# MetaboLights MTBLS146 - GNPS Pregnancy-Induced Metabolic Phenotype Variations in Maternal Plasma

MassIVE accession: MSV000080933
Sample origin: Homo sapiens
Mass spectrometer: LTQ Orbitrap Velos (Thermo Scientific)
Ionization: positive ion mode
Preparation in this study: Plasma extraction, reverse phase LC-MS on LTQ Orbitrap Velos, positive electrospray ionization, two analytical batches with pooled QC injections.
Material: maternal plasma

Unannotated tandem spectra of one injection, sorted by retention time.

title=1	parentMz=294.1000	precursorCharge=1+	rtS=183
m/z | intensidad
160.070 | 1000
161.041 | 691
132.096 | 187
248.138 | 102
133.089 | 94
247.129 | 68

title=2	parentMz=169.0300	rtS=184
m/z | intensidad
141.027 | 1000
152.024 | 417
126.077 | 110
151.090 | 56
142.040 | 24
127.161 | 20
123.082 | 20
125.091 | 15
153.148 | 12
136.985 | 11

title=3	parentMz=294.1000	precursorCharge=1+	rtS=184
m/z | intensidad
160.086 | 1000
161.056 | 500
132.089 | 179
248.119 | 78
247.129 | 76
133.089 | 59

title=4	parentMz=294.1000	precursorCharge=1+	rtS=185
m/z | intensidad
160.060 | 1000
161.050 | 624
132.082 | 171
248.139 | 100
133.102 | 72
247.126 | 71

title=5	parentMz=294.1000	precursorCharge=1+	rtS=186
m/z | intensidad
160.074 | 1000
161.067 | 587
132.113 | 184
248.144 | 95
133.095 | 71
247.142 | 63

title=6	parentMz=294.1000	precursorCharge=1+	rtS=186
m/z | intensidad
160.074 | 1000
161.068 | 479
132.118 | 191
247.134 | 77
248.172 | 73
133.090 | 52

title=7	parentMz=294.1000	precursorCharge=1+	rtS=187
m/z | intensidad
160.083 | 1000
161.074 | 683
132.097 | 183
248.155 | 104
133.112 | 99
247.171 | 68

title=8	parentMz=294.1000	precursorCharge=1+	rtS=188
m/z | intensidad
160.064 | 1000
161.024 | 776
132.078 | 178
248.100 | 125
133.057 | 104
247.129 | 61
134.087 | 11

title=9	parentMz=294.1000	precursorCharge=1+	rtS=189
m/z | intensidad
160.051 | 1000
161.048 | 582
132.101 | 174
248.126 | 91
133.096 | 84
247.124 | 61

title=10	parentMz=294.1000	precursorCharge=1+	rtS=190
m/z | intensidad
160.076 | 1000
161.045 | 768
132.067 | 186
248.102 | 116
133.046 | 93
247.097 | 55

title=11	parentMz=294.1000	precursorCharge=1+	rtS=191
m/z | intensidad
160.107 | 1000
161.080 | 774
132.106 | 185
248.152 | 119
133.133 | 90
247.168 | 62

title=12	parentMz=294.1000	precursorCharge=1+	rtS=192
m/z | intensidad
160.073 | 1000
161.046 | 789
132.082 | 183
248.112 | 124
133.097 | 97
247.109 | 60

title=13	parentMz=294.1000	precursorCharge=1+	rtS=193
m/z | intensidad
160.062 | 1000
161.038 | 700
132.068 | 177
248.125 | 117
133.083 | 103
247.142 | 61

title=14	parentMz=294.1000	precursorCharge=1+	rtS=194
m/z | intensidad
160.054 | 1000
161.037 | 794
132.073 | 191
248.113 | 118
133.038 | 106
247.094 | 61

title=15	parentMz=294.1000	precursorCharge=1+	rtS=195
m/z | intensidad
160.071 | 1000
161.039 | 693
132.089 | 189
248.146 | 111
133.081 | 91
247.147 | 60

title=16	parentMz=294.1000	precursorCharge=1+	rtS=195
m/z | intensidad
160.097 | 1000
161.088 | 646
132.099 | 163
248.186 | 91
133.095 | 79
247.167 | 71

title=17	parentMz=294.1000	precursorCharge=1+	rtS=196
m/z | intensidad
160.075 | 1000
161.062 | 795
132.063 | 180
248.125 | 114
133.090 | 100
247.121 | 66

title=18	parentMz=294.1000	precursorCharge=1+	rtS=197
m/z | intensidad
160.065 | 1000
161.065 | 747
132.089 | 174
248.146 | 111
133.101 | 97
247.141 | 61

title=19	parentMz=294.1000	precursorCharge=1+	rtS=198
m/z | intensidad
160.033 | 1000
161.049 | 529
132.051 | 178
248.127 | 81
133.066 | 67
247.086 | 63

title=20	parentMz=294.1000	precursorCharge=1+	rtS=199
m/z | intensidad
160.060 | 1000
161.037 | 710
132.068 | 195
248.104 | 100
133.107 | 99
247.107 | 64
86.078 | 11

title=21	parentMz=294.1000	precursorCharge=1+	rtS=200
m/z | intensidad
160.042 | 1000
161.026 | 772
132.055 | 199
248.025 | 120
133.052 | 98
247.098 | 60

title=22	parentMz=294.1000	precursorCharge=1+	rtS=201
m/z | intensidad
160.092 | 1000
161.063 | 802
132.120 | 195
248.148 | 132
133.100 | 91
247.141 | 60

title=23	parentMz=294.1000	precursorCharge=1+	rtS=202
m/z | intensidad
160.045 | 1000
161.045 | 728
132.063 | 188
248.144 | 104
133.073 | 98
247.130 | 68

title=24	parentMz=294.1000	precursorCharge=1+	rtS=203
m/z | intensidad
160.132 | 1000
161.092 | 761
132.123 | 197
248.177 | 105
133.136 | 100
247.169 | 54

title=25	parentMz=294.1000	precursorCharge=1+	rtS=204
m/z | intensidad
160.086 | 1000
161.051 | 808
132.077 | 184
248.131 | 119
133.081 | 110
247.134 | 63

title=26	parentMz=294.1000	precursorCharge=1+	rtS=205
m/z | intensidad
160.041 | 1000
161.040 | 778
132.073 | 182
248.123 | 119
133.059 | 98
247.121 | 54

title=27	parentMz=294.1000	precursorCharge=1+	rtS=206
m/z | intensidad
160.060 | 1000
161.053 | 814
132.083 | 201
248.160 | 130
133.097 | 111
247.125 | 58

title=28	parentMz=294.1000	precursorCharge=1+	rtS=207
m/z | intensidad
160.055 | 1000
161.060 | 646
132.081 | 182
248.118 | 95
133.070 | 84
247.089 | 68

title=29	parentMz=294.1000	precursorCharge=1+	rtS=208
m/z | intensidad
160.110 | 1000
161.068 | 758
132.096 | 180
248.177 | 129
133.118 | 95
247.147 | 63

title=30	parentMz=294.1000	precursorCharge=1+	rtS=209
m/z | intensidad
160.116 | 1000
161.078 | 755
132.106 | 184
248.166 | 107
133.077 | 98
247.135 | 59
